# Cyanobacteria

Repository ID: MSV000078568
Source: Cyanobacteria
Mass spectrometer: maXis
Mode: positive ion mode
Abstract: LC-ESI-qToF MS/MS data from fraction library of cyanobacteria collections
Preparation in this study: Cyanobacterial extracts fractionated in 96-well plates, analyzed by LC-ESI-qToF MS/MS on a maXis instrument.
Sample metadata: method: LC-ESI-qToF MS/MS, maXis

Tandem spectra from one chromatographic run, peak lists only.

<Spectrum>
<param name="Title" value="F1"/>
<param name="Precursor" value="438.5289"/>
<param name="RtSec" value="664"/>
<mz_values>134.016 171.841 186.221 214.257 242.280 258.326 301.171 315.145 318.816 327.228 335.993 371.162 395.001 406.414</mz_values>
<intensity_values>555 555 604 913 678 629 753 616 567 555 530 999 543 567</intensity_values>
</Spectrum>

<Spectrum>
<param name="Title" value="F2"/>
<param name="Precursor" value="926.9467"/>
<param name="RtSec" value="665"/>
<mz_values>121.100 158.965 226.952 242.921 279.160 362.927 456.838 494.566 495.570 508.579 524.835 922.034 923.015 924.040</mz_values>
<intensity_values>74 73 161 102 69 161 84 999 584 104 76 113 139 104</intensity_values>
</Spectrum>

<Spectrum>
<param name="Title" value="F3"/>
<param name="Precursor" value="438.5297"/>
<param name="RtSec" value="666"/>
<mz_values>214.255 272.928 282.317 301.178 303.839 307.353 315.185 358.810 371.161 372.178 406.706 407.296 421.211 436.366</mz_values>
<intensity_values>725 766 684 999 766 821 671 794 698 890 684 739 698 862</intensity_values>
</Spectrum>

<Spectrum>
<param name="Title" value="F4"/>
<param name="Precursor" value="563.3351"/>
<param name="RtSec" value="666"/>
<mz_values>158.963 226.949 247.212 252.876 256.267 294.940 296.294 359.180 362.925 430.911 435.256 535.301 561.408 561.610</mz_values>
<intensity_values>227 999 117 183 131 151 110 124 662 394 144 112 238 117</intensity_values>
</Spectrum>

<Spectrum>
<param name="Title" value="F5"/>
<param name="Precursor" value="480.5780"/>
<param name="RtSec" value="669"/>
<mz_values>144.008 155.177 226.952 254.137 256.300 292.201 329.177 336.189 383.393 402.079 416.316 441.301 442.299 478.534</mz_values>
<intensity_values>514 485 599 485 428 514 466 428 485 419 476 628 476 999</intensity_values>
</Spectrum>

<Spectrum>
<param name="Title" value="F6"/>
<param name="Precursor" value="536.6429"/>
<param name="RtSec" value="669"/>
<mz_values>226.947 315.138 337.033 340.295 437.357 441.305 453.841 455.311 465.788 466.518 481.433 489.800 533.462 533.835</mz_values>
<intensity_values>999 544 594 581 784 632 657 923 556 581 645 683 581 581</intensity_values>
</Spectrum>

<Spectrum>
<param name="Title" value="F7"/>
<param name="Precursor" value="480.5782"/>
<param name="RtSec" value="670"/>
<mz_values>173.134 176.061 229.236 242.285 243.940 254.149 256.301 258.271 308.903 336.744 376.798 440.147 441.294 442.301</mz_values>
<intensity_values>318 362 343 306 306 393 318 300 325 318 356 300 999 493</intensity_values>
</Spectrum>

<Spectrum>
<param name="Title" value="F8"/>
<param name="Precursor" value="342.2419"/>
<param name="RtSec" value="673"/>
<mz_values>63.090 131.140 143.145 170.157 194.032 196.115 198.842 273.145 277.171 303.167 339.247 340.183 340.303 340.359</mz_values>
<intensity_values>34 38 36 35 34 62 37 40 61 44 35 77 36 999</intensity_values>
</Spectrum>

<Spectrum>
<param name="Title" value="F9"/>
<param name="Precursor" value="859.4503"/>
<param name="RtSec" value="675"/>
<mz_values>125.135 176.116 226.952 294.947 362.921 438.495 494.569 495.570 566.894 634.868 725.146 855.657 857.568 857.613</mz_values>
<intensity_values>230 218 999 211 488 230 550 246 261 234 218 242 269 285</intensity_values>
</Spectrum>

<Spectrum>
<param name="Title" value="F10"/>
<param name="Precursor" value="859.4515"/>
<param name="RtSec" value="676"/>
<mz_values>226.952 242.929 320.866 362.919 430.919 488.895 494.565 497.273 522.594 524.824 746.615 786.046 855.573 856.597</mz_values>
<intensity_values>999 337 452 566 331 331 713 337 757 337 363 331 388 433</intensity_values>
</Spectrum>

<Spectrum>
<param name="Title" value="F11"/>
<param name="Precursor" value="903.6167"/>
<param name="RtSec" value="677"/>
<mz_values>158.961 226.951 227.957 294.936 362.921 453.285 537.250 538.254 565.236 566.877 625.261 634.875 702.858 770.849</mz_values>
<intensity_values>118 999 106 116 158 97 141 249 151 222 114 143 119 188</intensity_values>
</Spectrum>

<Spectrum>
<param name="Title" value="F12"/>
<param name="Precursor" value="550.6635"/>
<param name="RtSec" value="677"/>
<mz_values>243.949 307.108 441.219 442.214 475.293 497.279 498.285 499.283 546.924 548.571</mz_values>
<intensity_values>51 40 66 74 61 999 230 38 30 96</intensity_values>
</Spectrum>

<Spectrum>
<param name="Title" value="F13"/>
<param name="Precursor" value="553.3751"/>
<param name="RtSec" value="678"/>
<mz_values>173.155 256.272 348.812 441.215 493.174 497.281 498.283 499.280 550.633 551.314 551.352 551.595 551.633 553.376</mz_values>
<intensity_values>47 43 45 148 43 999 522 99 186 50 125 47 89 97</intensity_values>
</Spectrum>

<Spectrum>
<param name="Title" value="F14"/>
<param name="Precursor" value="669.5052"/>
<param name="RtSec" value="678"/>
<mz_values>158.965 226.950 283.267 311.261 348.288 362.924 430.913 463.788 498.896 603.963 640.443 666.701 667.497 667.995</mz_values>
<intensity_values>370 865 254 250 250 781 999 259 282 268 375 388 347 254</intensity_values>
</Spectrum>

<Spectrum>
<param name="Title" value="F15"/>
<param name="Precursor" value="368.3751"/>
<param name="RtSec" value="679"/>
<mz_values>101.062 116.109 184.885 207.767 225.124 282.315 283.316 308.330 309.326 309.357 311.338 312.323 326.341 327.347</mz_values>
<intensity_values>139 117 164 126 131 999 177 292 120 123 117 161 593 177</intensity_values>
</Spectrum>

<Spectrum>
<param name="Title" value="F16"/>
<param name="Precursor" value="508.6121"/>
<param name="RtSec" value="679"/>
<mz_values>197.114 201.090 237.099 254.142 256.256 256.300 283.816 321.832 469.358 505.310 505.419 506.529 506.564 506.779</mz_values>
<intensity_values>362 335 356 329 329 999 349 349 597 342 342 630 664 369</intensity_values>
</Spectrum>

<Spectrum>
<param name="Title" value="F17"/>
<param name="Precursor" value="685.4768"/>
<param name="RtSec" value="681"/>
<mz_values>185.138 214.090 226.952 229.077 243.943 362.930 494.562 498.927 519.050 593.239 617.471 644.181 651.901 683.431</mz_values>
<intensity_values>206 209 565 187 183 382 311 209 195 221 277 221 206 999</intensity_values>
</Spectrum>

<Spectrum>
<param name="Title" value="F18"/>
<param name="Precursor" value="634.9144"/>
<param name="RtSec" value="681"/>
<mz_values>158.966 180.116 226.951 228.958 283.276 290.143 362.924 363.932 430.913 431.920 458.319 461.401 498.903 599.856</mz_values>
<intensity_values>447 94 999 96 102 94 777 104 393 106 102 126 175 100</intensity_values>
</Spectrum>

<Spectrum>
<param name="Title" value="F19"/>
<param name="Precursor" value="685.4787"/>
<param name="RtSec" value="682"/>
<mz_values>226.953 232.091 265.217 498.898 540.002 593.229 617.470 629.554 653.251 654.258 655.271 682.492 683.429 683.595</mz_values>
<intensity_values>753 295 325 344 295 285 502 271 305 374 300 320 999 310</intensity_values>
</Spectrum>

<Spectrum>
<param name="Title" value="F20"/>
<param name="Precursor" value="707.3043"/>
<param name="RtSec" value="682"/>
<mz_values>158.963 172.171 226.948 517.217 561.167 563.167 617.264 629.190 639.247 649.307 669.963 675.244 676.239 677.244</mz_values>
<intensity_values>952 497 946 438 870 438 444 421 450 970 409 812 999 432</intensity_values>
</Spectrum>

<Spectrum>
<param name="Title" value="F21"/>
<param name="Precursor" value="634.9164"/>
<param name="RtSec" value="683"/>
<mz_values>158.965 167.084 226.951 275.919 287.167 305.211 306.222 311.295 362.926 430.912 431.919 498.902 632.512 633.139</mz_values>
<intensity_values>390 91 999 107 121 131 91 117 930 731 149 141 153 149</intensity_values>
</Spectrum>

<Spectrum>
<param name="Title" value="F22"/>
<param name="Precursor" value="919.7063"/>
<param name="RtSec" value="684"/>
<mz_values>226.949 259.127 306.896 325.181 357.234 362.925 442.365 480.327 522.603 565.959 593.268 718.841 869.224 917.630</mz_values>
<intensity_values>999 257 463 273 262 458 301 290 346 257 273 273 290 368</intensity_values>
</Spectrum>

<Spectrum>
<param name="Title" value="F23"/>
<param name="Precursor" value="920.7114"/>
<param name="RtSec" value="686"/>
<mz_values>170.965 226.952 362.923 430.916 494.566 514.325 521.266 522.598 523.600 562.223 567.723 589.331 677.982 789.978</mz_values>
<intensity_values>381 999 479 444 347 347 333 652 493 340 402 402 333 444</intensity_values>
</Spectrum>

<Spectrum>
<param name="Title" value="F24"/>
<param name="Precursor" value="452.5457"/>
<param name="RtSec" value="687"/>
<mz_values>110.105 149.022 176.935 214.256 250.948 254.285 256.294 261.024 308.986 352.359 403.180 409.345 450.201 450.429</mz_values>
<intensity_values>530 493 530 666 469 802 999 493 469 580 493 481 752 457</intensity_values>
</Spectrum>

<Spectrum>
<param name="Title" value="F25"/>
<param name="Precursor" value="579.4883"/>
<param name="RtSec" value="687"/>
<mz_values>149.090 158.962 232.107 250.879 265.178 309.217 359.133 379.913 430.291 480.525 488.821 537.485 577.373 577.497</mz_values>
<intensity_values>567 999 605 555 518 617 530 802 691 605 617 580 605 728</intensity_values>
</Spectrum>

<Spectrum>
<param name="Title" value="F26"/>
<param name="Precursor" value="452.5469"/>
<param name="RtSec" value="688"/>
<mz_values>184.889 187.035 242.286 256.304 316.159 330.687 361.263 363.133 366.051 376.256 384.390 413.259 435.454 450.741</mz_values>
<intensity_values>398 408 999 548 430 408 440 440 569 473 591 398 419 398</intensity_values>
</Spectrum>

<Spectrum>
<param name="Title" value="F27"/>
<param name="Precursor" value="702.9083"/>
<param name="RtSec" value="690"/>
<mz_values>158.964 226.951 227.948 362.926 430.913 498.904 566.889 634.879 669.969 698.986 699.479 700.498 701.278 701.395</mz_values>
<intensity_values>230 518 89 417 999 147 285 107 93 90 226 120 122 108</intensity_values>
</Spectrum>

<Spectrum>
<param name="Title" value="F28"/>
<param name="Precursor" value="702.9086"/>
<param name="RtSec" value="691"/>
<mz_values>158.963 226.952 362.926 363.930 430.913 494.564 498.904 566.888 642.283 669.470 698.484 698.991 699.487 701.388</mz_values>
<intensity_values>131 456 276 77 999 73 173 185 53 83 50 102 244 65</intensity_values>
</Spectrum>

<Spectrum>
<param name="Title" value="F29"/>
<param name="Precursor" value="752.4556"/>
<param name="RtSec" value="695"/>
<mz_values>226.949 362.932 430.915 447.908 495.570 693.351 694.348 709.379 710.385 711.377 712.378 713.390 749.501 750.522</mz_values>
<intensity_values>75 137 88 154 83 109 85 999 606 451 272 78 119 82</intensity_values>
</Spectrum>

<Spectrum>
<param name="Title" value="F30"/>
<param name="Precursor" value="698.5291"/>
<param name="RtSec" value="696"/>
<mz_values>158.964 226.951 236.135 277.071 311.299 362.928 430.917 498.896 566.886 567.892 634.876 666.924 669.457 695.495</mz_values>
<intensity_values>212 999 144 164 144 246 597 331 388 150 326 178 144 184</intensity_values>
</Spectrum>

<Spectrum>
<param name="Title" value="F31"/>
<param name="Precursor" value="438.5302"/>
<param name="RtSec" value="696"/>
<mz_values>119.080 164.147 186.223 214.251 270.316 301.004 310.299 327.828 371.165 373.156 399.267 435.288 436.258 436.343</mz_values>
<intensity_values>594 513 648 540 999 810 810 500 648 500 607 540 675 526</intensity_values>
</Spectrum>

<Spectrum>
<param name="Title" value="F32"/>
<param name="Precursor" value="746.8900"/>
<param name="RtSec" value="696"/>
<mz_values>226.952 388.866 494.569 590.362 615.455 693.352 695.466 702.864 703.924 709.379 710.384 711.379 744.820 745.206</mz_values>
<intensity_values>234 119 78 71 67 113 65 65 68 999 415 118 123 80</intensity_values>
</Spectrum>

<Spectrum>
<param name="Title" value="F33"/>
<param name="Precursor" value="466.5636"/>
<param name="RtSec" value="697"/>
<mz_values>156.989 158.966 226.953 270.311 350.158 372.257 398.980 400.994 427.292 430.917 463.288 463.415 463.505 464.521</mz_values>
<intensity_values>344 706 999 484 394 325 305 325 350 477 426 465 426 662</intensity_values>
</Spectrum>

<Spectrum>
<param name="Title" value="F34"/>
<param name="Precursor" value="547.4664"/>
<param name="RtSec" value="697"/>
<mz_values>158.962 222.121 226.957 256.272 276.949 284.101 452.666 481.255 507.563 511.304 544.400 545.369 545.445 545.574</mz_values>
<intensity_values>357 379 321 467 394 321 350 459 321 350 343 999 474 511</intensity_values>
</Spectrum>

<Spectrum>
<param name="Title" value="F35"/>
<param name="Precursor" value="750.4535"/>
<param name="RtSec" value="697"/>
<mz_values>307.076 320.861 642.910 654.314 693.342 695.342 709.379 710.385 711.378 712.380 713.381 746.843 747.853 748.853</mz_values>
<intensity_values>50 47 51 57 79 70 999 451 570 231 79 151 139 78</intensity_values>
</Spectrum>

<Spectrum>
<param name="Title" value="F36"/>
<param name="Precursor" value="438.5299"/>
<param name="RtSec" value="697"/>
<mz_values>129.989 214.256 215.256 249.120 251.242 252.872 286.305 359.805 371.163 395.854 435.745 436.447</mz_values>
<intensity_values>757 580 645 629 870 999 806 790 741 596 741 532</intensity_values>
</Spectrum>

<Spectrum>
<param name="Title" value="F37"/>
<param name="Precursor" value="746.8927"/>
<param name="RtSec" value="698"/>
<mz_values>158.963 226.955 235.133 362.931 488.008 494.565 517.302 521.225 637.105 693.339 709.381 710.378 711.381 744.835</mz_values>
<intensity_values>85 71 33 44 38 45 34 33 34 116 999 343 254 59</intensity_values>
</Spectrum>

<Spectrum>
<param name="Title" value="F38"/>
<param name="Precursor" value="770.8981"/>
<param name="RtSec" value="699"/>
<mz_values>158.963 226.950 228.955 362.929 417.004 430.920 431.911 498.899 566.887 601.202 634.871 634.938 659.351 702.860</mz_values>
<intensity_values>250 999 76 241 111 387 120 288 231 81 116 79 84 79</intensity_values>
</Spectrum>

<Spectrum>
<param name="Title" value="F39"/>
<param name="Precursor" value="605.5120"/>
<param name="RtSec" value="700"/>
<mz_values>172.122 226.949 265.227 282.312 285.303 336.931 340.298 401.166 404.921 469.941 540.391 602.572 603.403 603.459</mz_values>
<intensity_values>224 228 246 210 233 219 214 224 296 210 237 274 474 999</intensity_values>
</Spectrum>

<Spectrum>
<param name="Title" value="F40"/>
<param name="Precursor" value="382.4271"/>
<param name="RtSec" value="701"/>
<mz_values>146.117 158.156 159.971 209.158 210.848 227.951 243.941 261.826 285.223 296.337 313.174 317.208 341.368 342.218</mz_values>
<intensity_values>471 505 540 482 494 471 999 517 459 459 574 471 528 471</intensity_values>
</Spectrum>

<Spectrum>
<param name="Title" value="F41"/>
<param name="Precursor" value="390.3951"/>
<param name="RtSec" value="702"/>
<mz_values>179.864 184.887 186.011 190.129 223.128 253.882 273.296 294.983 322.976 348.170 348.326 374.345 388.240</mz_values>
<intensity_values>999 744 901 685 725 646 744 842 901 842 685 764 666</intensity_values>
</Spectrum>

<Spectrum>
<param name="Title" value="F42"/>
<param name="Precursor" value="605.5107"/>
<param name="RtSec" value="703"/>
<mz_values>135.126 191.173 200.952 226.954 235.129 282.317 291.192 313.274 361.389 476.386 508.535 567.467 574.625 603.459</mz_values>
<intensity_values>97 74 74 82 111 71 64 82 98 69 106 124 79 999</intensity_values>
</Spectrum>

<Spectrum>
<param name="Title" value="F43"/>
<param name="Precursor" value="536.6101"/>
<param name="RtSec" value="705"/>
<mz_values>158.965 226.949 270.316 284.297 307.802 465.220 489.319 493.553 521.586 533.420 533.550 534.439 534.542 534.597</mz_values>
<intensity_values>416 275 233 999 250 208 241 508 250 212 300 217 358 258</intensity_values>
</Spectrum>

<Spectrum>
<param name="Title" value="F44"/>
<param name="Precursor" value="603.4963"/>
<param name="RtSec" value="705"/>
<mz_values>162.094 209.020 226.950 235.128 263.158 292.202 330.080 362.923 430.913 504.864 509.583 595.400 600.539 601.457</mz_values>
<intensity_values>540 500 520 660 530 500 480 789 999 510 470 530 630 989</intensity_values>
</Spectrum>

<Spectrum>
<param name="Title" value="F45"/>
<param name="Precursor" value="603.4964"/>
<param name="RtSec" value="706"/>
<mz_values>226.951 227.961 235.136 272.089 284.295 291.190 362.921 430.912 431.916 559.015 567.838 601.371 601.435 601.471</mz_values>
<intensity_values>862 303 440 291 279 999 648 339 279 297 279 458 838 862</intensity_values>
</Spectrum>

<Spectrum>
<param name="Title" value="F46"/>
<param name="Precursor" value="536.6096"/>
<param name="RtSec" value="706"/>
<mz_values>263.125 265.965 268.292 282.319 284.297 313.071 492.546 492.595 520.545 520.578 533.273 533.357 534.345 534.473</mz_values>
<intensity_values>357 563 339 490 999 297 563 339 393 357 309 387 303 387</intensity_values>
</Spectrum>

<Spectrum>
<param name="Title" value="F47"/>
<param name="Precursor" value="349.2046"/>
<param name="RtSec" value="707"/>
<mz_values>92.982 195.058 212.988 216.918 289.174 307.212 332.194 347.183 347.256</mz_values>
<intensity_values>930 792 655 672 775 792 655 948 999</intensity_values>
</Spectrum>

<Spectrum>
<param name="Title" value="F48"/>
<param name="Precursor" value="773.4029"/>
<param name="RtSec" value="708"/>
<mz_values>158.962 226.951 345.159 362.927 417.009 430.909 473.076 474.073 498.900 566.890 634.871 770.735 770.859 771.491</mz_values>
<intensity_values>243 999 143 128 339 143 429 316 437 371 243 154 124 164</intensity_values>
</Spectrum>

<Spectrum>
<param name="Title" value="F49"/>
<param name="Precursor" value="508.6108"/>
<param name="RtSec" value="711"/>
<mz_values>256.263 270.313 284.297 285.296 304.893 484.581 492.543 493.885 502.073 505.438 505.520 505.700 506.535 506.566</mz_values>
<intensity_values>999 322 631 308 248 230 506 230 235 350 253 262 322 557</intensity_values>
</Spectrum>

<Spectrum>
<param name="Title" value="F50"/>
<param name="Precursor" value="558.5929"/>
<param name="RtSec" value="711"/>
<mz_values>215.096 226.943 240.274 253.268 284.839 301.180 312.311 352.930 355.019 394.881 431.741 525.827 555.573 556.575</mz_values>
<intensity_values>714 682 745 761 761 682 729 777 793 777 650 682 999 729</intensity_values>
</Spectrum>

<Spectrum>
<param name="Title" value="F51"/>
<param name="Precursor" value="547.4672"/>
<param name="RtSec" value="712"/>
<mz_values>224.118 226.951 291.189 293.225 339.201 492.561 544.343 544.439 544.493 544.551 544.585 545.366 545.534 545.565</mz_values>
<intensity_values>400 571 392 400 385 592 550 400 442 492 400 999 592 506</intensity_values>
</Spectrum>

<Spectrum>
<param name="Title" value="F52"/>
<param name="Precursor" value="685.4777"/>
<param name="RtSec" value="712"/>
<mz_values>106.948 159.967 162.132 226.949 229.196 269.018 320.864 345.201 384.140 417.249 464.443 616.565 650.403 683.434</mz_values>
<intensity_values>193 193 180 525 193 227 243 193 176 218 189 189 185 999</intensity_values>
</Spectrum>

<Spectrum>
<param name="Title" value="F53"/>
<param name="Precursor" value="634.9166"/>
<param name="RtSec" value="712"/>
<mz_values>158.964 226.950 273.183 294.939 301.173 362.927 363.924 430.911 431.911 482.523 536.570 631.485 632.479 633.413</mz_values>
<intensity_values>469 662 130 154 143 999 130 652 178 308 145 200 215 389</intensity_values>
</Spectrum>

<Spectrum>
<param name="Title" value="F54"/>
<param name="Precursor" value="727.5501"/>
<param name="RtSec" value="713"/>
<mz_values>147.117 226.954 245.076 320.875 362.921 434.089 469.923 659.391 663.259 685.435 686.436 687.439 720.647 725.578</mz_values>
<intensity_values>105 247 117 148 180 113 142 115 130 999 435 178 107 138</intensity_values>
</Spectrum>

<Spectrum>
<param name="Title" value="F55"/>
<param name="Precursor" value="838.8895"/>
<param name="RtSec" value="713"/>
<mz_values>158.964 226.952 228.957 294.946 362.926 430.915 431.922 498.904 566.889 634.873 702.864 703.855 770.856 771.854</mz_values>
<intensity_values>236 999 97 93 267 378 137 139 474 278 505 92 197 88</intensity_values>
</Spectrum>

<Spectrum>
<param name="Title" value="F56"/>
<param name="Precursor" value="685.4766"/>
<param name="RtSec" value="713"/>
<mz_values>147.124 208.174 226.950 243.937 271.010 298.908 362.929 430.913 447.170 522.596 547.924 620.519 683.428 683.532</mz_values>
<intensity_values>913 580 888 629 839 604 839 691 753 592 592 851 999 764</intensity_values>
</Spectrum>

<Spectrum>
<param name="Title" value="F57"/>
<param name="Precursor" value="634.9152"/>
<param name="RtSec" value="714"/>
<mz_values>147.006 158.966 226.951 282.304 294.940 362.927 363.930 430.912 431.915 498.897 508.541 519.385 536.574 632.476</mz_values>
<intensity_values>105 193 820 118 218 999 95 375 111 106 97 98 147 115</intensity_values>
</Spectrum>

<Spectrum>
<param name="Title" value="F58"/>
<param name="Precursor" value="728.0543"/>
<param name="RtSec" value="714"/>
<mz_values>191.151 200.963 226.951 478.942 483.263 563.379 574.380 594.521 629.908 632.732 685.434 685.551 686.438 695.496</mz_values>
<intensity_values>96 90 162 92 88 92 98 111 125 100 999 112 724 100</intensity_values>
</Spectrum>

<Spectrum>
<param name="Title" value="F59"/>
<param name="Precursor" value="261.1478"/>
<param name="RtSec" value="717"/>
<mz_values>76.906 98.951 107.047 136.917 175.095 178.990 190.994 195.097 213.884</mz_values>
<intensity_values>999 605 844 619 662 577 521 647 577</intensity_values>
</Spectrum>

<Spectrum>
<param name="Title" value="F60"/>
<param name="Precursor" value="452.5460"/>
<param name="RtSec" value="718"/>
<mz_values>136.052 158.962 167.179 226.949 242.283 383.155 384.214 385.178 386.151 409.453 413.215 449.269 449.371 450.193</mz_values>
<intensity_values>300 555 274 999 287 313 327 333 307 320 359 548 385 300</intensity_values>
</Spectrum>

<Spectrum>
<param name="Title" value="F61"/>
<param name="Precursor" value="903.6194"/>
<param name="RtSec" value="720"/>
<mz_values>158.969 226.950 270.978 271.060 294.939 362.929 498.906 538.250 565.249 566.890 634.875 702.863 770.859 838.842</mz_values>
<intensity_values>197 999 95 87 135 193 93 137 118 100 105 203 102 121</intensity_values>
</Spectrum>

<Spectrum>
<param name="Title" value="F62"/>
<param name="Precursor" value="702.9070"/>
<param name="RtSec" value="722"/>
<mz_values>158.964 226.952 345.167 362.925 430.912 431.918 432.919 466.536 498.902 566.888 698.980 699.488 699.994 700.477</mz_values>
<intensity_values>211 661 82 413 999 110 87 72 290 228 99 159 76 80</intensity_values>
</Spectrum>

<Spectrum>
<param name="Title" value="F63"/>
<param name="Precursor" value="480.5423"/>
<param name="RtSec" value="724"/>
<mz_values>120.986 196.138 228.234 242.278 256.264 284.297 362.934 441.288 477.332 477.406 478.286 478.400 478.496 478.535</mz_values>
<intensity_values>353 406 849 391 999 458 421 511 376 406 383 383 789 616</intensity_values>
</Spectrum>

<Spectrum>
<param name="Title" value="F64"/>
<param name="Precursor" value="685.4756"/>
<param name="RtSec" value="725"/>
<mz_values>226.954 362.924 480.683 497.280 682.718 683.435 683.508</mz_values>
<intensity_values>393 345 274 283 270 999 415</intensity_values>
</Spectrum>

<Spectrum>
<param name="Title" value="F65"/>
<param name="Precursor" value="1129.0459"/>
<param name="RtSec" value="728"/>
<mz_values>158.962 226.953 362.921 363.928 412.817 466.534 466.688 467.536 468.275 468.547 530.870 566.887 685.435 1025.879</mz_values>
<intensity_values>45 70 48 38 45 999 46 504 41 136 37 49 41 38</intensity_values>
</Spectrum>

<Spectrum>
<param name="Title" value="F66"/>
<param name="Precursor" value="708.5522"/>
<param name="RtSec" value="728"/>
<mz_values>226.953 383.141 439.202 440.206 495.267 496.270 551.331 552.332 607.391 608.393 663.454 664.456 665.467 666.465</mz_values>
<intensity_values>45 56 235 42 554 210 310 147 235 39 999 587 198 54</intensity_values>
</Spectrum>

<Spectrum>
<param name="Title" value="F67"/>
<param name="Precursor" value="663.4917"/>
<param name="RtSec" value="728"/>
<mz_values>226.950 320.862 362.929 383.141 384.144 439.203 440.209 495.268 496.268 497.268 551.328 607.389 608.395 661.459</mz_values>
<intensity_values>120 80 84 161 197 710 198 999 229 202 406 253 128 96</intensity_values>
</Spectrum>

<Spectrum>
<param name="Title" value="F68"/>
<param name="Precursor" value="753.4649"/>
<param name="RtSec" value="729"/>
<mz_values>226.954 362.937 653.306 685.435 686.439 687.446 693.358 696.359 709.379 710.384 711.382 712.390 713.412 726.468</mz_values>
<intensity_values>85 40 35 999 453 121 44 38 387 363 276 147 38 36</intensity_values>
</Spectrum>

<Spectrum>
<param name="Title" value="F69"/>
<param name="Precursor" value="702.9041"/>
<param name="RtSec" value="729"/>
<mz_values>158.966 226.952 362.926 430.914 431.923 439.206 495.265 498.907 551.327 566.887 634.856 663.459 685.428 698.995</mz_values>
<intensity_values>572 748 216 999 135 188 454 327 212 262 146 216 107 153</intensity_values>
</Spectrum>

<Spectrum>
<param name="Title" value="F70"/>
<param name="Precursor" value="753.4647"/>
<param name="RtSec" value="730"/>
<mz_values>94.067 685.437 686.439 687.439 688.438 709.382 710.382 711.380 712.382 751.536</mz_values>
<intensity_values>35 999 415 80 55 260 126 201 109 32</intensity_values>
</Spectrum>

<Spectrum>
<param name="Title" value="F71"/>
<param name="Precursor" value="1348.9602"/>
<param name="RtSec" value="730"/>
<mz_values>226.951 430.905 685.435 686.438 687.439 688.451 1195.816</mz_values>
<intensity_values>49 43 999 533 98 82 37</intensity_values>
</Spectrum>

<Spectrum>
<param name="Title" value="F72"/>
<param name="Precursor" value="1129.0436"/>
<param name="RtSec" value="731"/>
<mz_values>207.874 226.954 412.049 430.908 462.850 466.339 466.534 467.535 468.543 469.331 685.438 686.436 770.846 997.349</mz_values>
<intensity_values>53 166 62 73 64 56 999 665 166 56 58 74 77 53</intensity_values>
</Spectrum>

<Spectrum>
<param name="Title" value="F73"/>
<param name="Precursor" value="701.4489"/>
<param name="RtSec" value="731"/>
<mz_values>158.965 185.900 195.801 226.952 250.887 344.257 362.926 430.912 431.918 499.905 566.893 698.477 698.983 699.486</mz_values>
<intensity_values>386 89 103 999 99 87 228 985 166 89 154 202 175 113</intensity_values>
</Spectrum>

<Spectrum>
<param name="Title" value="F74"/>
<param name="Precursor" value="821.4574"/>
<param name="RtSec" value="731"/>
<mz_values>135.142 155.118 157.095 161.109 164.150 226.953 362.926 430.918 536.574 685.434 686.439 687.443 688.435 819.603</mz_values>
<intensity_values>92 85 76 217 78 229 90 92 109 999 734 229 85 104</intensity_values>
</Spectrum>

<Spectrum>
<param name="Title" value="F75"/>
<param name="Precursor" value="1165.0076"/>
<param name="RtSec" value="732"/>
<mz_values>226.950 311.929 323.162 362.917 430.907 498.903 500.921 508.530 556.845 566.879 674.699 685.436 686.436 687.450</mz_values>
<intensity_values>158 77 75 121 98 311 108 88 75 88 98 999 698 202</intensity_values>
</Spectrum>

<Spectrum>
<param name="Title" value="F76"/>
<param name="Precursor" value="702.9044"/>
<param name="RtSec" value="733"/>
<mz_values>158.961 226.951 294.935 362.926 430.912 431.914 495.266 498.901 566.887 663.455 699.500 699.990 700.543 700.591</mz_values>
<intensity_values>226 773 78 244 999 143 96 250 236 251 70 107 71 88</intensity_values>
</Spectrum>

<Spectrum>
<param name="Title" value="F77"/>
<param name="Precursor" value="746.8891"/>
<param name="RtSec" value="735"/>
<mz_values>200.949 226.956 270.975 495.267 505.353 608.883 634.864 693.353 709.240 709.381 710.383 711.388 743.538 745.380</mz_values>
<intensity_values>162 152 94 92 99 86 143 101 95 999 433 178 165 108</intensity_values>
</Spectrum>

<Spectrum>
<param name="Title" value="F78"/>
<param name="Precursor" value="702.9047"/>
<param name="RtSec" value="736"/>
<mz_values>158.964 226.952 294.940 362.929 430.912 431.915 466.537 495.267 498.901 566.892 634.878 699.491 700.588 701.401</mz_values>
<intensity_values>486 999 157 276 699 159 109 109 276 294 149 152 141 377</intensity_values>
</Spectrum>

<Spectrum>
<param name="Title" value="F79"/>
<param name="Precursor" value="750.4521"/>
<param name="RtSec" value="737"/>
<mz_values>146.120 226.954 685.433 686.436 693.350 709.377 710.383 710.456 711.377 712.387 746.417 746.839 747.527 747.850</mz_values>
<intensity_values>131 287 144 141 141 999 490 138 781 254 110 146 126 490</intensity_values>
</Spectrum>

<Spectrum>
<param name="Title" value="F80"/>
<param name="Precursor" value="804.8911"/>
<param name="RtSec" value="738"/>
<mz_values>138.117 146.118 226.951 265.960 273.144 292.967 295.045 362.928 372.192 430.912 473.204 498.901 522.599 566.887</mz_values>
<intensity_values>98 999 960 94 111 94 96 179 104 161 111 229 104 232</intensity_values>
</Spectrum>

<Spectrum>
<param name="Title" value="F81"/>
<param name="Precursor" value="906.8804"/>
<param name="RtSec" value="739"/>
<mz_values>226.952 249.187 362.928 430.911 466.527 494.561 566.884 631.266 634.877 702.873 770.851 838.835 839.831 904.550</mz_values>
<intensity_values>999 126 338 130 126 113 179 128 265 157 372 138 109 157</intensity_values>
</Spectrum>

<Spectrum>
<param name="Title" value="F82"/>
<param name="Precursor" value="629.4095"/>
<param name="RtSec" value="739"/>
<mz_values>158.966 215.140 226.951 327.886 344.234 362.938 430.910 466.529 495.338 498.447 558.550 626.522 627.379 627.483</mz_values>
<intensity_values>747 426 803 391 370 691 999 377 489 433 496 370 461 768</intensity_values>
</Spectrum>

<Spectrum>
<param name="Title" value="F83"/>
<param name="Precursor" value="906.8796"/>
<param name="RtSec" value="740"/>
<mz_values>158.964 226.951 294.939 362.927 430.913 498.899 536.576 538.257 555.242 566.891 634.873 702.858 770.847 903.566</mz_values>
<intensity_values>127 999 206 331 163 181 98 147 94 124 174 276 189 231</intensity_values>
</Spectrum>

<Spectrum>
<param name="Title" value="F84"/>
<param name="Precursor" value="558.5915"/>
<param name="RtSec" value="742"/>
<mz_values>171.064 226.953 227.057 282.283 407.155 424.919 431.672 434.086 448.810 492.031 516.394 555.412 555.596 556.430</mz_values>
<intensity_values>530 999 561 438 438 561 469 520 500 469 489 550 449 815</intensity_values>
</Spectrum>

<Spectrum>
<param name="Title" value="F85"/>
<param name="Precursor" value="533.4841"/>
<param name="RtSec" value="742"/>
<mz_values>94.112 226.950 270.317 284.297 352.412 363.154 463.266 475.201 529.403 530.523 531.306 531.369 531.538 533.478</mz_values>
<intensity_values>202 999 320 526 263 377 232 202 202 688 315 526 232 315</intensity_values>
</Spectrum>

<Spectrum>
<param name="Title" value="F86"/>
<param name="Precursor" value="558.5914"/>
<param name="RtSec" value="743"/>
<mz_values>135.003 181.118 248.133 259.116 301.212 352.804 412.286 430.924 437.501 489.069 516.519 533.982 555.363 556.563</mz_values>
<intensity_values>781 999 745 909 981 781 745 818 799 763 872 890 763 872</intensity_values>
</Spectrum>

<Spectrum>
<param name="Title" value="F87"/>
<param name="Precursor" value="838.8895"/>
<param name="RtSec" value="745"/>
<mz_values>158.963 226.951 294.937 362.927 430.913 466.544 498.901 566.888 568.908 634.874 702.864 703.118 770.849 835.576</mz_values>
<intensity_values>216 926 123 333 460 90 440 999 130 237 753 72 195 72</intensity_values>
</Spectrum>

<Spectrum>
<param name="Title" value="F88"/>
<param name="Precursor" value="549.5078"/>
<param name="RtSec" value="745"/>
<mz_values>137.097 226.952 264.169 270.242 298.275 299.279 326.305 362.937 546.545 547.299 547.351 547.370 547.458 547.508</mz_values>
<intensity_values>152 192 276 782 999 208 574 168 251 192 186 217 363 211</intensity_values>
</Spectrum>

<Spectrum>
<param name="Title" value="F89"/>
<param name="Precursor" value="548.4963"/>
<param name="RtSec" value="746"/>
<mz_values>205.163 242.219 270.242 277.055 298.275 299.275 326.303 327.308 481.255 490.539 545.504 545.554 546.363 546.525</mz_values>
<intensity_values>150 127 412 127 375 138 999 143 129 186 143 163 131 120</intensity_values>
</Spectrum>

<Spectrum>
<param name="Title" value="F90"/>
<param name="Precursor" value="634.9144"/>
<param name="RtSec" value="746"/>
<mz_values>158.965 226.951 235.136 294.935 362.927 362.990 363.935 383.213 430.915 431.917 498.898 631.487 632.482 632.555</mz_values>
<intensity_values>846 999 106 116 637 124 159 110 447 147 128 120 170 128</intensity_values>
</Spectrum>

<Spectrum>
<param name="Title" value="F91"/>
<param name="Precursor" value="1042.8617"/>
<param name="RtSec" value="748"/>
<mz_values>158.963 194.098 226.950 356.157 362.929 378.914 430.912 498.890 566.888 702.863 765.444 770.843 838.839 906.828</mz_values>
<intensity_values>106 123 999 110 264 98 398 98 139 178 98 215 118 202</intensity_values>
</Spectrum>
